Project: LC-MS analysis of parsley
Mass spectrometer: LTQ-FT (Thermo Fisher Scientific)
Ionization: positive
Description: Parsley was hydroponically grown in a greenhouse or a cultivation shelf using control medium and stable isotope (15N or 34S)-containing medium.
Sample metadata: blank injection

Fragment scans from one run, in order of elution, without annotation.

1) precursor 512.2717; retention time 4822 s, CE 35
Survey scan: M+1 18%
masses: [179.1354, 246.0982, 254.2140, 263.1601, 267.2200, 293.2577, 306.1980, 315.3664, 320.8486, 338.2159, 342.7307, 384.1945, 385.3820, 398.2520, 400.3580, 403.3112, 449.3683, 451.3287, 456.1310, 466.3382, 467.4534, 468.3597, 469.3705, 470.9173, 476.5720, 477.4130, 479.8121, 481.4224, 483.3431, 488.6614, 492.1420, 493.6685, 494.4921, 495.3110, 496.4059, 502.8555]
heights: [6, 17, 8, 14, 7, 7, 15, 19, 7, 7, 18, 15, 10, 9, 13, 14, 15, 8, 11, 19, 26, 14, 7, 8, 29, 18, 18, 10, 17, 10, 7, 78, 100, 13, 15, 8]

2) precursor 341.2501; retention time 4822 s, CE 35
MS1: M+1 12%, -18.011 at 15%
masses: [121.0209, 135.0084, 247.2929, 323.2788, 324.2988]
heights: [3, 4, 6, 100, 64]

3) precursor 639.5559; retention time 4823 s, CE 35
masses: [219.1213, 259.1802, 269.2972, 270.9820, 312.7631, 326.3904, 369.2230, 371.0067, 385.2422, 386.7515, 389.2628, 405.8738, 407.0756, 420.8160, 447.5120, 487.5563, 495.4686, 509.6695, 535.5340, 547.2015, 553.4389, 566.1867, 567.3252, 579.7272, 581.4863, 588.3913, 598.5847, 603.4808, 604.3231, 609.0563, 610.5131, 611.5405, 617.8282, 620.8179, 621.5126, 622.3870]
heights: [4, 8, 8, 5, 5, 3, 8, 4, 8, 6, 24, 4, 22, 4, 4, 4, 4, 5, 3, 8, 6, 4, 6, 4, 9, 3, 3, 4, 3, 4, 4, 21, 8, 41, 100, 40]

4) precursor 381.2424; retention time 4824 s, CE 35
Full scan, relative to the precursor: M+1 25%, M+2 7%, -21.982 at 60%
masses: [171.0951, 363.2701]
heights: [3, 100]

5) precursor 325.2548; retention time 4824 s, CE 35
masses: [95.0663, 109.0559, 121.0994, 123.0601, 135.1482, 155.1273, 157.0598, 169.0786, 171.1123, 185.1149, 197.1274, 211.1852, 213.0167, 225.1756, 247.2931, 249.2817, 268.0899, 269.1574, 283.2628, 289.2982, 307.2198]
heights: [3, 4, 4, 3, 4, 4, 4, 5, 4, 3, 3, 3, 4, 3, 13, 3, 35, 100, 3, 5, 53]

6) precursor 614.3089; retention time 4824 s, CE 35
masses: [225.2202, 277.3323, 279.0556, 289.0570, 293.1092, 302.3329, 323.0964, 336.2438, 341.2475, 385.3126, 409.1070, 423.1019, 425.2009, 463.2249, 467.9066, 489.4518, 498.2045, 509.4230, 515.6812, 521.1713, 525.4788, 549.4600, 553.5805, 560.4937, 567.9493, 569.4977, 578.6595, 579.3258, 582.1527, 586.5855, 591.2301, 595.4017, 596.3439, 597.0087, 597.6315, 605.6264]
heights: [13, 8, 8, 15, 10, 6, 11, 19, 9, 12, 14, 10, 14, 8, 13, 9, 8, 15, 8, 8, 10, 8, 12, 11, 31, 10, 8, 8, 13, 7, 6, 45, 100, 40, 35, 17]

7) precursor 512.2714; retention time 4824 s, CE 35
masses: [167.2167, 169.1004, 235.2413, 340.0572, 342.3013, 352.1387, 353.4005, 356.4158, 358.3849, 359.8835, 372.1669, 377.4258, 407.2252, 412.2975, 417.3322, 424.4164, 431.7451, 434.2565, 436.8023, 442.4470, 448.1499, 457.7318, 458.4030, 465.3920, 466.3387, 468.0147, 469.5106, 476.6862, 477.4706, 482.4920, 484.7470, 489.2457, 494.0724, 495.1103, 496.2587, 503.7530]
heights: [5, 17, 6, 18, 17, 38, 8, 13, 29, 10, 14, 16, 9, 12, 32, 34, 9, 7, 12, 11, 5, 21, 7, 7, 36, 28, 31, 41, 9, 13, 14, 64, 100, 44, 36, 42]

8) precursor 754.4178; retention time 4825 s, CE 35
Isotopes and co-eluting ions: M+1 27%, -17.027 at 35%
masses: [231.1173, 284.1309, 329.1937, 357.3164, 358.8702, 401.3506, 402.9993, 406.8555, 428.5037, 445.4681, 482.8238, 486.8586, 489.4637, 516.6064, 526.7101, 533.3090, 545.0027, 554.4276, 560.7084, 579.5560, 595.0803, 627.6445, 664.6458, 666.7993, 672.1126, 696.4963, 707.6491, 710.9394, 715.9632, 718.9260, 721.9315, 735.6052, 736.2601, 737.0352, 740.0118, 751.7466]
heights: [45, 15, 41, 15, 11, 98, 9, 10, 12, 77, 25, 18, 37, 17, 11, 42, 12, 17, 24, 11, 14, 32, 17, 21, 27, 18, 9, 16, 11, 14, 15, 28, 77, 100, 27, 22]

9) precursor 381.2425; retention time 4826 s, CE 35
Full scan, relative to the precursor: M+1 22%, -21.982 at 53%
masses: [170.9881, 363.2968, 371.4417]
heights: [5, 100, 5]

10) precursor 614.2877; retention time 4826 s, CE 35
masses: [280.1181, 283.1159, 295.3086, 310.2087, 327.3912, 331.2898, 341.9081, 369.1830, 407.4062, 409.4334, 425.4966, 428.8004, 442.4437, 443.3783, 463.1391, 463.9965, 486.6804, 498.7933, 509.8122, 525.4753, 535.4187, 544.5769, 547.6245, 549.3896, 553.4829, 567.5445, 568.5181, 569.4803, 570.8946, 575.9516, 581.7596, 595.9883, 596.7361, 597.5536, 605.5820, 607.7337]
heights: [12, 11, 9, 9, 7, 12, 8, 10, 9, 8, 15, 9, 7, 8, 8, 10, 9, 14, 19, 16, 8, 9, 8, 10, 27, 32, 21, 11, 7, 9, 12, 100, 34, 26, 10, 10]

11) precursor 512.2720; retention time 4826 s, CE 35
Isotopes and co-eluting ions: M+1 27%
masses: [183.0263, 264.7361, 282.3320, 291.8508, 309.0798, 321.3480, 323.1296, 330.3777, 335.2676, 337.2277, 338.2977, 365.2311, 384.2195, 400.4387, 401.8019, 426.4234, 437.3843, 449.6977, 455.2628, 459.0557, 462.9818, 466.5078, 467.5570, 468.3530, 471.2728, 475.7431, 479.1758, 482.1296, 489.0856, 491.6019, 493.3074, 494.2657, 495.1603, 496.5692, 497.3195, 502.9772]
heights: [9, 6, 10, 21, 5, 19, 13, 7, 5, 6, 8, 5, 8, 10, 11, 14, 12, 8, 4, 16, 21, 42, 18, 17, 5, 27, 7, 4, 37, 26, 67, 100, 24, 11, 5, 36]

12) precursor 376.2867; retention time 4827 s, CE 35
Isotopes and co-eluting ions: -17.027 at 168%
masses: [121.9888, 327.3472]
heights: [5, 100]

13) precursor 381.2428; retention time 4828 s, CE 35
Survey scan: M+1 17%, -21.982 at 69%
masses: [171.1008, 363.2981]
heights: [3, 100]

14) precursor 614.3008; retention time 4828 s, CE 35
masses: [256.8973, 263.2161, 269.0917, 283.2382, 307.1602, 328.3450, 375.6605, 391.1476, 398.1501, 417.0775, 423.3152, 446.9393, 448.6639, 457.4208, 469.5620, 479.1122, 502.0269, 517.6828, 521.1946, 526.9862, 535.2330, 537.4653, 546.0777, 559.0268, 564.1373, 567.9771, 569.5039, 573.1854, 577.0733, 578.4131, 584.1608, 595.3458, 596.4627, 597.5131, 599.4561, 606.1472]
heights: [10, 9, 11, 11, 21, 8, 10, 7, 11, 11, 7, 7, 10, 13, 9, 10, 9, 11, 8, 14, 8, 9, 15, 11, 7, 12, 14, 10, 14, 15, 7, 51, 100, 31, 8, 9]

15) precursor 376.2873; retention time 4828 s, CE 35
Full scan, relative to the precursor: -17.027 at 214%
masses: [122.0182, 327.3954, 357.4310, 358.4111]
heights: [5, 100, 51, 12]

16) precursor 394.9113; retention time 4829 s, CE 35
masses: [241.2048, 269.2493, 301.3037, 315.6929, 323.3971, 334.3636, 335.4018, 339.1945, 341.2881, 348.3010, 349.3249, 359.0863, 367.0147, 376.4584, 377.3204]
heights: [3, 4, 4, 4, 5, 3, 3, 3, 3, 14, 6, 7, 3, 25, 100]

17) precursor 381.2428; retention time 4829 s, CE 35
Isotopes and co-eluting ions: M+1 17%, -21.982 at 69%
masses: [171.1171, 363.3233, 364.2919]
heights: [6, 100, 44]

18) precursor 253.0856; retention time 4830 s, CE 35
masses: [97.0501, 102.9097, 129.0171, 132.9254, 150.9801, 151.8696, 161.0204, 169.0434, 175.0897, 183.0321, 191.0892, 195.2379, 209.2513, 211.1983, 217.1901, 225.2034, 232.0412, 235.1457, 238.1544]
heights: [4, 5, 11, 3, 100, 7, 6, 7, 4, 6, 4, 9, 5, 10, 9, 20, 6, 35, 10]

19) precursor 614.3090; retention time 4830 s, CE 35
masses: [205.1217, 223.2462, 286.9258, 310.9969, 328.3055, 337.1599, 345.0477, 390.0696, 410.1652, 411.4227, 421.3168, 443.2559, 459.5636, 463.2551, 480.5797, 481.5542, 484.3871, 511.6857, 515.9766, 521.1448, 524.4012, 527.3891, 536.3879, 550.4770, 551.4112, 560.1904, 567.6582, 568.6800, 571.1185, 578.7522, 579.3779, 582.1751, 595.5451, 596.6202, 597.3461, 605.4507]
heights: [8, 9, 14, 9, 9, 7, 9, 8, 9, 9, 11, 12, 11, 8, 8, 7, 7, 12, 10, 8, 15, 7, 23, 7, 10, 8, 17, 22, 10, 15, 8, 20, 100, 68, 28, 18]

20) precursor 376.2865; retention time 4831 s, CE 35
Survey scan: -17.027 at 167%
masses: [122.0790, 151.1824, 313.3786, 326.3295, 339.4139, 341.3900, 357.4064, 358.4408, 359.2343, 366.7230]
heights: [8, 4, 14, 9, 12, 5, 100, 24, 3, 4]

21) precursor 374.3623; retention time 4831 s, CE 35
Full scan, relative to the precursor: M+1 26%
masses: [122.0733, 326.3961, 356.4359]
heights: [8, 100, 59]

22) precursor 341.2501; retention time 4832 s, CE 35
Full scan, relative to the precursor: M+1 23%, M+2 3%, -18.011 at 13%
masses: [121.0357, 135.0384, 247.2982, 323.2686]
heights: [4, 5, 5, 100]

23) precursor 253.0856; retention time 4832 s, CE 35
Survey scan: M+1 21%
masses: [103.0024, 128.9651, 133.1511, 151.0375, 152.0864, 165.0472, 167.0210, 175.0526, 179.0727, 185.1160, 191.1794, 195.2523, 197.1451, 207.0402, 211.0785, 212.0908, 224.1798, 225.1374, 235.2174, 238.1415, 239.1101]
heights: [4, 16, 4, 100, 6, 3, 5, 4, 7, 3, 4, 7, 13, 3, 8, 4, 3, 22, 39, 18, 5]

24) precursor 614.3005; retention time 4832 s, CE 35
masses: [235.0850, 306.3033, 333.2151, 337.3128, 343.1909, 363.4091, 375.4251, 395.3989, 396.4390, 410.8499, 462.1642, 463.3503, 464.3089, 467.9684, 470.3000, 472.5486, 478.4624, 481.2562, 509.3931, 515.7479, 528.9382, 530.0527, 539.5087, 553.3799, 554.3348, 567.8482, 568.8384, 570.6005, 578.4205, 579.3594, 581.6032, 590.6221, 594.3205, 595.7507, 596.5841, 597.3837]
heights: [8, 6, 13, 6, 6, 6, 7, 9, 11, 6, 7, 10, 11, 10, 6, 10, 7, 8, 7, 7, 8, 6, 16, 10, 8, 26, 6, 7, 18, 11, 8, 7, 9, 100, 42, 26]

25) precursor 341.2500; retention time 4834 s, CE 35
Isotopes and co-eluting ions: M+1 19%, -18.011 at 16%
masses: [121.0328, 135.1415, 247.3005, 323.2913]
heights: [4, 4, 5, 100]

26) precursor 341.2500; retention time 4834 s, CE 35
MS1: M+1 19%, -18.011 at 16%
masses: [307.2895, 324.3362, 325.3113]
heights: [5, 27, 100]

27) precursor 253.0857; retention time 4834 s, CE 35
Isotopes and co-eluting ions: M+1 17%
masses: [95.0749, 97.0413, 98.8639, 113.1161, 120.9388, 122.8694, 128.8740, 135.1715, 147.0022, 150.9568, 152.0387, 154.9866, 163.1823, 167.0657, 169.1079, 177.0737, 179.0267, 185.0507, 191.1831, 193.0421, 195.2359, 197.1742, 198.1393, 209.0021, 212.1358, 217.2630, 223.8980, 225.1398, 231.8566, 234.1056, 235.1844, 238.1268, 239.2803]
heights: [5, 4, 4, 3, 5, 4, 20, 5, 5, 100, 4, 6, 3, 9, 8, 8, 7, 3, 6, 6, 6, 17, 5, 19, 6, 5, 4, 19, 6, 8, 50, 22, 4]

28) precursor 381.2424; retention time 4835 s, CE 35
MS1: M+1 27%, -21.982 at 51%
masses: [337.2287, 341.7609, 354.3441, 364.1866, 365.2928]
heights: [4, 6, 4, 18, 100]

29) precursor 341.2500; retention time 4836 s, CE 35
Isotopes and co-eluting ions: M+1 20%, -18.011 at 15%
masses: [121.0114, 135.0237, 247.2912, 323.2791]
heights: [3, 4, 5, 100]

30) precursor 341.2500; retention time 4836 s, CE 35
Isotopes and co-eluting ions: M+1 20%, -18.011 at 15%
masses: [307.3644, 324.3078, 325.2877]
heights: [4, 34, 100]

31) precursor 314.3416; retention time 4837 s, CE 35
masses: [273.0777, 286.3278, 296.3291]
heights: [4, 25, 100]

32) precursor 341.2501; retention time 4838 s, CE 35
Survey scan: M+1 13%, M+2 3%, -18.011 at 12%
masses: [307.3270, 324.3049, 325.3179]
heights: [5, 32, 100]

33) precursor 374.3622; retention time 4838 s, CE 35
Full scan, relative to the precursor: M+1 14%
masses: [121.9831, 356.4074, 357.1443, 358.2164, 365.2245]
heights: [10, 100, 3, 3, 12]

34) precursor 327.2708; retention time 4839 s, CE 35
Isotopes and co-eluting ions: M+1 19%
masses: [128.9550, 143.0619, 156.0659, 213.0161, 214.1791, 227.1921, 249.2612, 250.2753, 281.2742, 282.3422, 299.3659, 309.2860, 310.2940]
heights: [5, 4, 4, 4, 3, 4, 5, 8, 3, 5, 4, 38, 100]

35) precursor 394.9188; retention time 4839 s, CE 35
masses: [241.1984, 297.1881, 301.1207, 348.3435, 353.2548, 376.3074, 377.3176]
heights: [5, 4, 3, 7, 3, 22, 100]

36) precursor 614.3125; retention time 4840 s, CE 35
masses: [177.1200, 228.2286, 253.1781, 275.2201, 286.9353, 307.1691, 308.2282, 314.7995, 324.8761, 345.1685, 352.9899, 355.2578, 467.4593, 479.4496, 480.8126, 497.4728, 508.3928, 509.4381, 513.8618, 521.0986, 525.3995, 535.5847, 546.2908, 550.8905, 555.3666, 559.8959, 567.6577, 569.4749, 581.8881, 582.8008, 585.9873, 586.9056, 595.6520, 596.4805, 597.4431, 604.8557]
heights: [7, 9, 27, 9, 11, 9, 7, 20, 14, 10, 8, 14, 9, 8, 10, 10, 12, 9, 10, 23, 7, 7, 14, 17, 12, 21, 19, 13, 21, 9, 13, 11, 100, 88, 24, 10]

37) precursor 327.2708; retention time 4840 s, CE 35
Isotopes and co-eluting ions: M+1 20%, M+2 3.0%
masses: [213.2310, 214.1161, 249.2056, 250.2044, 282.2726, 292.2654, 309.3827, 310.3087]
heights: [4, 5, 4, 7, 4, 4, 31, 100]

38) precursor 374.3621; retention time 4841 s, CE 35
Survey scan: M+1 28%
masses: [122.0185, 326.4011, 338.3539, 356.4050]
heights: [7, 100, 6, 67]

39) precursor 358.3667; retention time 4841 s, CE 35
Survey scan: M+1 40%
masses: [105.9543, 339.3442, 340.4091]
heights: [3, 9, 100]

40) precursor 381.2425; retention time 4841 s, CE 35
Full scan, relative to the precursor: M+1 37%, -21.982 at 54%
masses: [363.3040, 364.3108]
heights: [100, 46]
